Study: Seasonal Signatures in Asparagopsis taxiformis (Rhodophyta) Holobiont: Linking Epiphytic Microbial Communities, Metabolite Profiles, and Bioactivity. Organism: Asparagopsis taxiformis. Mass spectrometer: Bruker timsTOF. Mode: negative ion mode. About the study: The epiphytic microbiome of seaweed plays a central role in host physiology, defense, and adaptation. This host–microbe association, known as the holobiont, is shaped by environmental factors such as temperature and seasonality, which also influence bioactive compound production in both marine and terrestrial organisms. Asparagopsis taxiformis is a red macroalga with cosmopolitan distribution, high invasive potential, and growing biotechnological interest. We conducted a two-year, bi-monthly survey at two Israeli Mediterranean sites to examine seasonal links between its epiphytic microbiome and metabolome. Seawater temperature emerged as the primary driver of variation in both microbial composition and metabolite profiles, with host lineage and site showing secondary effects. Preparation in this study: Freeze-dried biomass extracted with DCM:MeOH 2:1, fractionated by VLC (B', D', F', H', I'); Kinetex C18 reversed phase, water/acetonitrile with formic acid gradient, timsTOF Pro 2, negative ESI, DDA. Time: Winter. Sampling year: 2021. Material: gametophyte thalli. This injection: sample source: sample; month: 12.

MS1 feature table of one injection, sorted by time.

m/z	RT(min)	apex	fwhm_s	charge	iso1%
648.2489	9.63	1.7e3	7	-	-
846.5279	9.66	2.1e3	18	-	-
860.5433	9.66	2.1e3	18	-	-
411.2903	9.66	1.6e3	10	-	-
328.2858	9.69	2.7e3	11	-	-
563.2487	9.69	2.0e3	49	-	-
403.3244	9.69	1.4e3	20	-	-
421.2808	9.72	1.7e3	45	-	-
481.3024	9.75	2.1e3	111	-	-
333.2795	9.75	1.6e3	9	-	-
457.2581	9.81	1.3e3	16	-	-
435.2968	9.84	1.8e3	58	-	-
409.4054	9.84	1.8e3	31	-	-
172.8429	9.84	1.6e3	9	-	-
923.5939	9.87	1.7e3	7	-	-
214.8351	9.87	1.6e3	12	-	-
448.2438	9.90	2.6e3	9	-	-
541.3756	9.90	2.5e3	11	-	-
723.5012	9.90	1.5e3	14	-	-
468.2498	9.93	2.4e3	9	-	-
345.0159	9.93	2.2e3	13	-	-
521.3292	9.93	2.1e3	7	-	-
536.2948	9.93	1.9e3	11	-	-
645.4552	9.96	2.7e3	9	-	-
878.4694	9.96	2.0e3	42	-	-
843.6064	9.96	1.9e3	7	-	-
421.1488	9.96	1.9e3	128	-	-
999.6261	9.96	1.9e3	7	-	-
880.4674	9.99	1.4e3	22	-	-
479.3736	10.08	2.1e3	22	-	-
381.3736	10.08	2.1e3	18	-	-
118.9266	10.12	1.4e3	22	-	-
927.5669	10.15	2.4e3	9	-	-
926.5682	10.15	2.2e3	9	-	-
745.5230	10.15	2.1e3	15	-	-
326.2705	10.18	1.7e3	9	-	-
626.2703	10.21	1.8e3	13	-	-
615.3619	10.24	1.4e3	15	-	-
734.3097	10.27	2.5e3	7	-	-
367.3573	10.39	2.1e3	23	-	-
505.3322	10.39	2.1e3	15	-	-
704.5699	10.39	2.0e3	13	-	-
487.2697	10.39	1.2e3	15	-	-
465.3377	10.42	2.7e3	15	-	-
827.6080	10.42	1.7e3	13	-	-
367.2621	10.42	1.5e3	41	-	-
680.3192	10.42	1.4e3	9	-	-
405.0366	10.46	2.1e3	8	-	-
496.2825	10.46	1.7e3	11	-	-
556.3032	10.46	1.6e3	9	-	-
497.3276	10.46	1.5e3	9	-	-
785.4964	10.49	2.4e3	17	-	-
517.2820	10.49	2.0e3	59	-	-
476.2761	10.49	1.9e3	15	-	-
593.4783	10.49	1.6e3	11	-	-
637.5876	10.49	1.1e3	33	-	-
461.3632	10.52	2.3e3	9	-	-
135.8949	10.52	2.1e3	41	-	-
451.4520	10.55	2.4e3	113	-	-
218.8309	10.55	2.1e3	133	-	-
757.6548	10.55	1.9e3	47	-	-
662.3276	10.61	2.5e3	11	-	-
699.5063	10.61	2.0e3	7	-	-
915.6048	10.61	1.9e3	9	-	-
549.4216	10.61	1.2e3	22	-	-
783.5842	10.64	2.5e3	15	-	-
606.4854	10.64	1.9e3	7	-	-
425.3067	10.67	2.7e3	11	-	-
734.3096	10.67	2.5e3	30	-	-
140.9380	10.67	1.3e3	15	-	-
761.6199	10.67	1.2e3	15	-	-
540.3285	10.67	1.1e3	9	-	-
214.8351	10.70	2.2e3	82	-	-
765.5304	10.70	2.2e3	15	-	-
144.9648	10.70	2.0e3	197	-	-
695.4648	10.70	1.6e3	28	-	-
174.8409	10.70	1.4e3	19	-	-
469.2875	10.70	1.1e3	17	-	-
691.2873	10.74	2.4e3	49	-	-
732.2949	10.74	2.3e3	8	-	-
509.4577	10.74	2.1e3	8	-	-
750.3056	10.74	1.5e3	11	-	-
265.1478	10.74	1.2e3	28	-	-
614.3582	10.77	2.7e3	84	1	64
141.0171	10.77	2.6e3	51	-	-
715.5127	10.77	2.6e3	15	-	-
622.5044	10.77	2.3e3	9	-	-
221.1547	10.77	2.3e3	93	-	-
749.5426	10.77	1.4e3	9	-	-
733.4350	10.80	1.7e3	51	-	-
423.4207	10.80	1.7e3	40	-	-
595.4200	10.80	1.5e3	8	-	-
531.3729	10.83	1.7e3	55	-	-
523.3431	10.83	1.6e3	47	-	-
325.1846	10.83	1.5e3	39	-	-
605.4465	10.83	1.5e3	21	-	-
605.4785	10.83	1.4e3	17	-	-
829.6043	10.83	1.4e3	22	-	-
529.4626	10.83	1.4e3	17	-	-
421.2811	10.83	1.2e3	30	-	-
666.3049	10.83	1.2e3	17	-	-
561.4382	10.86	2.6e3	53	-	-
555.2671	10.86	2.5e3	90	-	-
669.6040	10.86	2.3e3	34	-	-
171.1028	10.86	2.1e3	67	-	-
645.5132	10.86	1.8e3	66	-	-
747.5427	10.86	1.8e3	26	-	-
755.4251	10.86	1.6e3	36	-	-
671.2958	10.86	1.5e3	19	-	-
680.3183	10.86	1.4e3	23	-	-
554.3627	10.86	1.4e3	24	-	-
277.1823	10.86	1.2e3	39	-	-
297.2436	10.86	1.2e3	8	-	-
655.5071	10.89	2.7e3	24	-	-
760.6200	10.89	2.7e3	48	-	-
969.4977	10.89	2.6e3	8	-	-
121.0295	10.89	2.5e3	33	-	-
550.3859	10.89	2.2e3	59	-	-
827.6068	10.89	1.6e3	7	-	-
365.2186	10.89	1.6e3	47	-	-
237.0985	10.89	1.6e3	59	-	-
480.3072	10.89	1.2e3	21	-	-
673.4877	10.93	2.3e3	8	-	-
353.3423	10.93	2.2e3	15	-	-
773.6323	10.93	1.9e3	35	-	-
696.6149	10.93	1.8e3	11	-	-
732.5922	10.93	1.7e3	9	-	-
171.1389	10.93	1.7e3	19	-	-
678.2793	10.93	1.7e3	9	-	-
115.0401	10.93	1.5e3	7	-	-
722.3015	10.93	1.5e3	8	-	-
719.8792	10.93	1.5e3	9	-	-
799.5561	10.93	1.4e3	29	-	-
294.1798	10.93	1.3e3	43	-	-
765.5555	10.96	2.7e3	33	1	55
647.3063	10.96	2.7e3	58	-	-
611.3837	10.96	2.5e3	55	1	54
585.3602	10.96	2.4e3	93	-	-
845.6363	10.96	2.3e3	45	1	72
174.0774	10.96	2.3e3	26	-	-
717.5731	10.96	2.0e3	48	-	-
719.1449	10.96	2.0e3	8	-	-
487.2686	10.96	1.8e3	34	-	-
705.7105	10.96	1.7e3	9	-	-
194.9057	10.96	1.7e3	17	-	-
719.0068	10.96	1.7e3	9	-	-
343.2674	10.96	1.7e3	51	-	-
705.0696	10.96	1.6e3	8	-	-
719.2041	10.96	1.6e3	11	-	-
718.7323	10.96	1.6e3	8	3	107
705.6764	10.96	1.6e3	9	-	-
236.1058	10.96	1.5e3	50	-	-
797.5550	10.96	1.5e3	20	-	-
425.1855	10.96	1.5e3	30	-	-
311.1684	10.96	1.5e3	21	-	-
718.7926	10.96	1.4e3	9	-	-
779.5720	10.96	1.3e3	19	-	-
383.1749	10.99	2.4e3	76	-	-
536.3821	10.99	2.1e3	39	-	-
129.0557	10.99	2.0e3	51	-	-
742.6194	10.99	1.9e3	9	-	-
591.4302	10.99	1.9e3	65	-	-
704.9367	10.99	1.9e3	11	-	-
718.9626	10.99	1.7e3	9	-	-
705.7768	10.99	1.7e3	11	-	-
705.1062	10.99	1.7e3	9	-	-
253.0938	10.99	1.6e3	44	-	-
704.8376	10.99	1.6e3	9	-	-
704.9711	10.99	1.5e3	8	-	-
719.7809	10.99	1.5e3	8	-	-
618.2821	10.99	1.5e3	8	-	-
704.9128	10.99	1.5e3	9	-	-
798.5564	10.99	1.4e3	20	-	-
719.9109	10.99	1.3e3	9	-	-
710.2650	11.02	2.6e3	17	-	-
443.1416	11.02	2.3e3	75	-	-
720.4922	11.02	2.1e3	8	-	-
855.4621	11.02	1.9e3	8	-	-
103.0040	11.02	1.7e3	41	-	-
615.3625	11.02	1.7e3	16	-	-
601.3552	11.02	1.5e3	45	-	-
196.9106	11.02	1.5e3	12	-	-
555.3095	11.02	1.5e3	41	-	-
596.3789	11.02	1.4e3	31	-	-
719.9533	11.02	1.2e3	9	-	-
580.3049	11.05	2.7e3	7	-	-
363.1851	11.05	2.0e3	82	-	-
839.5398	11.05	1.9e3	8	-	-
651.5058	11.08	2.6e3	15	-	-
172.8431	11.08	2.5e3	81	-	-
746.3454	11.08	2.4e3	25	-	-
523.3938	11.08	2.3e3	85	-	-
311.1176	11.08	2.2e3	75	-	-
637.4903	11.08	1.7e3	15	-	-
783.5836	11.08	1.4e3	9	-	-
290.7758	11.08	1.1e3	10	-	-
367.1626	11.11	2.4e3	68	-	-
740.6404	11.11	2.2e3	36	-	-
411.1695	11.11	1.9e3	81	-	-
973.3860	11.14	2.3e3	8	-	-
198.8402	11.14	1.4e3	11	-	-
987.6245	11.16	2.0e3	6	-	-
102.9569	11.16	1.4e3	19	-	-
847.5570	11.22	2.3e3	16	1	61
1012.5572	11.22	1.4e3	11	-	-
818.5687	11.24	2.6e3	31	-	-
411.3841	11.24	2.4e3	6	-	-
459.3481	11.24	2.4e3	10	-	-
163.0769	11.24	1.6e3	10	-	-
544.4503	11.26	2.3e3	8	-	-
115.9207	11.26	2.1e3	81	-	-
739.5571	11.26	1.9e3	7	-	-
507.3696	11.26	1.8e3	12	-	-
861.5733	11.26	1.6e3	12	-	-
250.1451	11.26	1.3e3	39	-	-
497.3405	11.28	2.6e3	5	-	-
473.2951	11.28	2.5e3	5	-	-
568.4955	11.28	2.0e3	5	-	-
831.5823	11.31	1.5e3	6	-	-
101.9338	11.38	1.5e3	38	-	-
332.2969	11.38	1.5e3	6	-	-
680.3192	11.40	1.8e3	8	-	-
405.0366	11.40	1.6e3	7	-	-
703.2982	11.45	1.4e3	9	-	-
445.3687	11.48	1.3e3	5	-	-
720.2964	11.50	1.6e3	7	-	-
485.3221	11.51	1.7e3	5	-	-
174.9539	11.58	2.2e3	16	-	-
234.9208	11.60	2.1e3	17	-	-
314.8936	11.60	1.7e3	16	-	-
695.4278	11.60	1.3e3	4	-	-
156.9435	11.64	1.6e3	13	-	-
378.8521	11.66	2.6e3	12	-	-
174.8873	11.66	2.1e3	17	-	-
158.9387	11.68	2.6e3	16	-	-
300.8754	11.68	2.0e3	7	-	-
380.8484	11.68	1.3e3	10	-	-
239.9117	11.70	2.5e3	14	-	-
100.9680	11.70	2.4e3	16	-	-
356.8484	11.70	1.7e3	10	-	-
416.8149	11.72	1.8e3	9	-	-
132.9002	11.72	1.7e3	16	-	-
137.8920	11.72	1.4e3	8	-	-
316.8898	11.73	1.6e3	13	-	-
384.8361	11.73	1.4e3	4	-	-
134.9732	11.80	2.1e3	60	-	-
119.9470	11.82	1.6e3	9	-	-
304.8583	11.82	1.3e3	8	-	-
180.9262	11.89	2.4e3	23	-	-
138.9106	11.91	2.2e3	53	-	-
116.9725	11.91	2.1e3	27	-	-
248.8953	11.91	1.8e3	14	-	-
368.8370	11.91	1.1e3	15	-	-
394.8532	11.92	1.8e3	18	-	-
410.8234	11.92	1.4e3	7	-	-
458.8272	11.95	2.6e3	52	-	-
288.8884	11.95	1.6e3	9	-	-
178.9030	11.99	1.9e3	47	-	-
498.8198	11.99	1.5e3	17	-	-
226.8306	12.01	2.0e3	40	-	-
450.8300	12.01	1.3e3	14	-	-
240.8708	12.03	1.7e3	11	-	-
238.8703	12.03	1.7e3	9	-	-
115.9207	12.03	1.6e3	23	-	-
237.8710	12.03	1.2e3	6	-	-
628.7710	12.07	2.1e3	34	-	-
162.8937	12.07	1.8e3	14	-	-
310.9353	12.09	2.7e3	38	-	-
456.8040	12.09	1.9e3	24	-	-
758.7530	12.09	1.6e3	16	-	-
930.6896	12.12	2.6e3	23	-	-
390.8321	12.12	1.9e3	32	-	-
350.8397	12.12	1.9e3	42	-	-
652.7898	12.12	1.8e3	24	-	-
646.7868	12.12	1.6e3	18	-	-
626.7900	12.12	1.4e3	14	-	-
562.8004	12.14	2.2e3	32	-	-
540.8211	12.14	2.1e3	34	-	-
428.8568	12.14	2.0e3	16	-	-
395.8511	12.14	1.6e3	17	-	-
436.8388	12.14	1.4e3	11	-	-
668.7667	12.14	1.2e3	10	-	-
613.7999	12.14	1.1e3	10	-	-
373.8856	12.15	2.2e3	28	-	-
381.8749	12.15	1.9e3	18	-	-
534.8177	12.15	1.4e3	24	-	-
679.7727	12.15	1.4e3	14	-	-
593.8067	12.15	1.2e3	6	-	-
355.8741	12.17	2.3e3	25	-	-
738.7586	12.17	2.0e3	16	-	-
428.8370	12.17	1.7e3	23	-	-
840.6989	12.17	1.7e3	19	-	-
474.8480	12.17	1.7e3	33	-	-
693.7632	12.17	1.7e3	15	-	-
351.8906	12.17	1.4e3	18	-	-
331.8945	12.17	1.3e3	23	-	-
690.7597	12.17	1.2e3	16	-	-
192.9115	12.19	1.8e3	39	-	-
726.7492	12.19	1.8e3	16	-	-
335.9001	12.19	1.6e3	19	-	-
401.3706	12.19	1.5e3	15	-	-
662.7705	12.19	1.3e3	12	-	-
630.7824	12.19	1.1e3	5	-	-
620.7849	12.21	2.7e3	20	-	-
375.8557	12.21	2.6e3	21	-	-
284.8676	12.21	2.2e3	43	-	-
641.7772	12.21	2.0e3	26	-	-
246.9427	12.21	1.9e3	43	-	-
734.7356	12.21	1.7e3	19	-	-
425.8492	12.21	1.6e3	23	-	-
791.7401	12.21	1.5e3	7	-	-
567.8018	12.21	1.4e3	16	-	-
184.9681	12.21	1.4e3	28	-	-
673.7668	12.22	2.2e3	22	-	-
587.7993	12.22	2.1e3	21	-	-
771.7437	12.22	1.9e3	17	-	-
746.7451	12.22	1.7e3	20	-	-
654.7872	12.22	1.4e3	8	-	-
160.9495	12.22	1.4e3	26	-	-
526.8301	12.22	1.4e3	8	-	-
522.8063	12.24	2.5e3	36	-	-
482.8707	12.24	2.1e3	31	-	-
204.9706	12.24	1.9e3	48	-	-
364.8787	12.24	1.7e3	15	-	-
588.7956	12.24	1.6e3	18	-	-
556.7985	12.24	1.3e3	35	-	-
270.9426	12.26	2.7e3	51	-	-
368.8845	12.26	1.8e3	33	-	-
470.8412	12.26	1.8e3	19	-	-
596.7853	12.26	1.7e3	22	-	-
608.7920	12.26	1.6e3	12	-	-
394.8521	12.28	1.4e3	29	-	-
670.7564	12.33	2.1e3	28	-	-
166.9576	12.33	2.0e3	50	-	-
142.9963	12.33	1.8e3	42	-	-
482.8305	12.33	1.7e3	12	-	-
449.8442	12.33	1.7e3	21	-	-
393.8591	12.33	1.3e3	11	-	-
649.7653	12.33	1.1e3	8	-	-
396.8621	12.34	2.4e3	26	-	-
476.8362	12.34	2.1e3	37	-	-
178.9630	12.34	1.6e3	23	-	-
604.7818	12.36	1.5e3	8	-	-
410.8612	12.36	1.3e3	13	-	-
555.8095	12.38	1.8e3	20	-	-
564.7915	12.41	2.3e3	47	-	-
376.8659	12.41	1.7e3	21	-	-
446.8404	12.41	1.5e3	21	-	-
492.8119	12.41	1.2e3	5	-	-
402.8662	12.48	1.7e3	14	-	-
364.8712	12.48	1.2e3	19	-	-
450.8323	12.50	1.3e3	10	-	-
340.8773	12.50	1.2e3	6	-	-
246.8989	12.50	1.2e3	6	-	-
472.8192	12.55	1.5e3	9	-	-
330.8799	12.57	2.6e3	50	-	-
388.8395	12.64	1.5e3	16	-	-
386.8466	12.64	1.3e3	14	-	-
304.9013	12.65	1.9e3	40	-	-
420.8284	12.65	1.2e3	9	-	-
198.9366	12.70	1.9e3	39	-	-
158.9442	12.76	2.0e3	78	-	-
220.9000	12.81	1.8e3	48	-	-
388.8387	12.81	1.3e3	9	-	-
300.8850	12.82	2.1e3	56	-	-
198.9181	12.89	1.8e3	37	-	-
340.8595	12.89	1.5e3	31	-	-
260.8928	12.91	2.5e3	56	-	-
318.8767	12.93	1.4e3	20	-	-
256.9025	12.98	1.4e3	13	-	-
154.9475	12.98	1.2e3	10	-	-
420.8257	13.05	1.5e3	27	-	-
172.9581	13.08	1.7e3	20	-	-
198.9367	13.10	1.4e3	4	-	-
217.0034	13.34	1.8e3	46	-	-
198.9366	13.44	1.3e3	22	-	-
176.8956	13.48	1.4e3	14	-	-
270.9429	13.54	1.9e3	47	-	-
246.9310	13.54	1.4e3	5	-	-
386.8444	13.54	1.2e3	6	-	-
436.8433	13.56	1.7e3	36	-	-
328.8806	13.61	2.3e3	56	-	-
367.8830	13.61	1.2e3	12	-	-
612.7970	13.63	1.6e3	22	-	-
304.9013	13.63	1.5e3	19	-	-
347.8870	13.65	1.7e3	19	-	-
458.8272	13.65	1.4e3	12	-	-
184.9681	13.67	1.7e3	20	-	-
512.9812	13.71	2.1e3	6	-	-
447.0099	13.71	1.4e3	6	-	-
416.8999	13.71	1.2e3	16	-	-
407.0162	13.73	2.6e3	7	-	-
343.0636	13.73	2.0e3	5	-	-
341.0450	13.73	1.8e3	6	-	-
355.1500	13.77	2.4e3	5	-	-
394.8513	13.79	2.4e3	51	-	-
222.9153	13.81	2.6e3	48	-	-
376.9070	13.81	2.3e3	35	-	-
284.8677	13.81	1.7e3	33	-	-
310.9352	13.81	1.6e3	39	-	-
